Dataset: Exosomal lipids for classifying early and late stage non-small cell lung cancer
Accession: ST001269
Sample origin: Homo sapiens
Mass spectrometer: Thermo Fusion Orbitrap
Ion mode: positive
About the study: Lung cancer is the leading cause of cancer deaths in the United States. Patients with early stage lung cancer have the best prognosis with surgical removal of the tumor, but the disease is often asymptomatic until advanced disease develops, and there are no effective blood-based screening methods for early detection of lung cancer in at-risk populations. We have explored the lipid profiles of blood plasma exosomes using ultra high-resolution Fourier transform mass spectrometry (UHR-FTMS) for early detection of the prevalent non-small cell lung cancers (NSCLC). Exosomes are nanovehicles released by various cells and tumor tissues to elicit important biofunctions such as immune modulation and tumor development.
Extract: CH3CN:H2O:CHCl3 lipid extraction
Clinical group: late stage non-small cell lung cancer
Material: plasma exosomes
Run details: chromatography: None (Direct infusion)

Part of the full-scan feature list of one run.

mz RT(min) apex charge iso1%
337.235 5.40 3.9e5 1 18
529.399 5.40 3.5e5 - -
271.282 5.40 3.0e5 - -
565.567 5.40 2.9e5 1 40
385.197 5.40 2.6e5 - -
849.774 5.40 1.6e5 - -
317.215 5.40 1.3e5 - -
333.283 5.40 1.2e5 - -
599.390 5.40 1.2e5 - -
430.244 5.40 1.2e5 - -
215.125 5.40 1.2e5 - -
502.316 5.40 1.1e5 - -
363.215 5.40 1.1e5 - -
244.191 5.40 1.1e5 - -
340.348 5.40 9.1e4 - -
436.304 5.40 8.5e4 - -
229.272 5.40 8.4e4 - -
723.508 5.40 8.1e4 - -
315.309 5.40 6.9e4 - -
659.513 5.40 6.9e4 - -
902.808 5.40 6.8e4 - -
782.570 5.49 1.6e5 - -
537.165 5.49 9.4e4 - -
806.570 5.58 1.1e5 - -
880.745 5.58 1.0e5 - -
680.634 5.76 1.6e5 - -
488.872 5.76 1.5e5 - -
540.889 5.76 8.2e4 - -
882.760 5.76 6.8e4 - -
420.885 5.85 1.4e5 - -
199.169 5.85 1.3e5 - -
235.206 5.85 1.1e5 - -
850.786 5.94 1.6e5 - -
686.439 6.03 2.4e5 1 26
810.601 6.12 8.9e4 - -
489.314 6.12 7.7e4 - -
463.150 6.12 7.3e4 - -
903.741 6.12 7.2e4 - -
384.193 6.21 9.6e5 - -
300.202 6.21 4.7e5 - -
270.315 6.21 3.5e5 1 19
186.222 6.21 2.5e5 - -
361.327 6.21 2.4e5 - -
287.277 6.21 2.1e5 - -
801.553 6.21 1.9e5 1 57
393.254 6.21 1.7e5 - -
658.510 6.21 1.6e5 - -
684.203 6.21 1.5e5 1 46
702.536 6.21 1.5e5 - -
256.300 6.21 1.3e5 - -
259.190 6.21 1.2e5 - -
411.431 6.21 1.2e5 - -
610.184 6.21 1.1e5 - -
280.097 6.21 9.8e4 - -
530.403 6.21 9.1e4 - -
810.557 6.21 8.5e4 - -
321.315 6.21 8.5e4 - -
242.284 6.21 8.1e4 - -
512.504 6.21 6.7e4 - -
270.279 6.30 1.6e6 - -
315.253 6.30 1.2e6 - -
754.617 6.30 6.7e5 1 22
228.269 6.30 6.2e5 - -
289.293 6.30 6.1e5 - -
332.280 6.30 5.8e5 - -
685.436 6.30 5.5e5 - -
196.105 6.30 3.9e5 - -
314.305 6.30 3.3e5 - -
279.159 6.30 2.6e5 1 19
701.410 6.30 2.6e5 1 52
570.458 6.30 2.4e5 - -
217.084 6.30 1.9e5 - -
537.535 6.30 1.8e5 - -
408.308 6.30 1.7e5 - -
312.167 6.30 1.7e5 - -
761.588 6.30 1.7e5 - -
286.310 6.30 1.6e5 - -
304.285 6.30 1.6e5 - -
330.300 6.30 1.5e5 - -
1194.818 6.30 1.4e5 - -
401.171 6.30 1.3e5 - -
482.405 6.30 1.3e5 - -
758.222 6.30 1.2e5 1 47
895.715 6.30 1.2e5 - -
752.607 6.30 1.2e5 - -
302.196 6.30 1.1e5 - -
746.563 6.30 1.1e5 - -
822.482 6.30 1.1e5 - -
299.162 6.30 1.1e5 - -
327.078 6.30 1.0e5 - -
760.577 6.30 9.6e4 - -
591.430 6.30 8.9e4 - -
410.472 6.30 8.7e4 - -
328.357 6.30 7.6e4 - -
512.416 6.30 7.2e4 - -
205.084 6.30 7.2e4 - -
851.789 6.39 1.3e5 - -
424.282 6.39 1.2e5 - -
881.757 6.39 1.1e5 - -
372.101 6.39 9.5e4 - -
259.282 6.39 8.8e4 - -
278.211 6.39 8.4e4 - -
893.700 6.39 7.3e4 - -
294.939 6.48 1.5e5 - -
758.570 6.57 1.1e6 - -
675.678 6.57 8.0e5 1 45
300.326 6.57 3.1e5 - -
848.770 6.57 2.8e5 - -
668.634 6.57 1.8e5 1 49
775.595 6.57 1.2e5 1 53
642.618 6.57 1.0e5 1 50
366.373 6.57 6.9e4 - -
338.342 6.66 3.7e6 1 23
680.480 6.66 3.6e6 1 47
288.290 6.66 3.4e6 - -
250.086 6.66 2.4e6 - -
232.076 6.66 2.0e6 1 14
753.613 6.66 1.7e6 - -
244.263 6.66 1.7e6 1 13
663.454 6.66 1.4e6 1 45
316.321 6.66 9.6e5 1 19
311.164 6.66 9.4e5 - -
316.212 6.66 7.5e5 - -
666.618 6.66 7.1e5 1 49
876.802 6.66 6.3e5 1 61
272.295 6.66 6.2e5 1 16
258.279 6.66 6.0e5 - -
204.081 6.66 5.9e5 - -
875.789 6.66 5.0e5 1 25
872.770 6.66 4.3e5 1 60
362.211 6.66 3.9e5 - -
900.802 6.66 3.8e5 1 60
760.585 6.66 3.5e5 - -
736.543 6.66 3.5e5 1 52
369.352 6.66 3.3e5 1 31
298.310 6.66 3.3e5 - -
902.817 6.66 3.0e5 1 59
634.453 6.66 2.8e5 1 37
268.263 6.66 2.8e5 - -
898.786 6.66 2.8e5 1 62
548.504 6.66 2.8e5 1 36
829.799 6.66 2.5e5 1 63
850.786 6.66 2.5e5 - -
787.604 6.66 2.2e5 - -
435.301 6.66 2.2e5 - -
560.328 6.66 2.1e5 1 30
784.585 6.66 2.0e5 1 53
502.374 6.66 1.9e5 - -
614.484 6.66 1.8e5 1 41
694.496 6.66 1.7e5 1 42
608.385 6.66 1.5e5 - -
846.755 6.66 1.5e5 1 56
654.640 6.66 1.3e5 - -
593.598 6.66 1.2e5 - -
1195.821 6.66 1.1e5 - -
687.548 6.66 1.0e5 - -
703.575 6.66 1.0e5 - -
710.702 6.66 9.5e4 - -
699.546 6.66 9.3e4 - -
738.647 6.66 9.3e4 - -
870.755 6.66 8.9e4 - -
822.755 6.66 8.8e4 - -
302.269 6.66 8.6e4 - -
310.310 6.66 8.3e4 - -
820.739 6.66 8.2e4 - -
897.774 6.66 7.8e4 - -
415.254 6.66 7.5e4 - -
538.539 6.66 7.5e4 - -
652.411 6.66 7.4e4 - -
1041.684 6.66 7.4e4 - -
474.291 6.66 7.0e4 - -
600.468 6.66 6.7e4 - -
195.102 6.75 3.7e6 - -
388.254 6.75 1.5e6 1 13
432.280 6.75 1.2e6 1 17
476.307 6.75 8.3e5 1 23
520.333 6.75 5.2e5 1 30
400.167 6.75 4.9e5 - -
564.359 6.75 3.4e5 1 25
590.426 6.75 3.3e5 - -
678.479 6.75 3.1e5 1 41
546.400 6.75 2.9e5 1 34
371.228 6.75 2.7e5 - -
277.180 6.75 2.5e5 - -
516.302 6.75 2.4e5 - -
722.505 6.75 2.4e5 - -
272.258 6.75 2.2e5 - -
376.298 6.75 2.1e5 - -
604.354 6.75 1.8e5 - -
472.275 6.75 1.8e5 - -
766.531 6.75 1.7e5 1 41
447.347 6.75 1.5e5 - -
569.454 6.75 1.4e5 - -
428.249 6.75 1.4e5 - -
458.348 6.75 1.4e5 - -
391.284 6.75 1.3e5 - -
419.316 6.75 1.3e5 - -
696.687 6.75 1.2e5 1 47
505.425 6.75 1.1e5 - -
648.380 6.75 1.1e5 - -
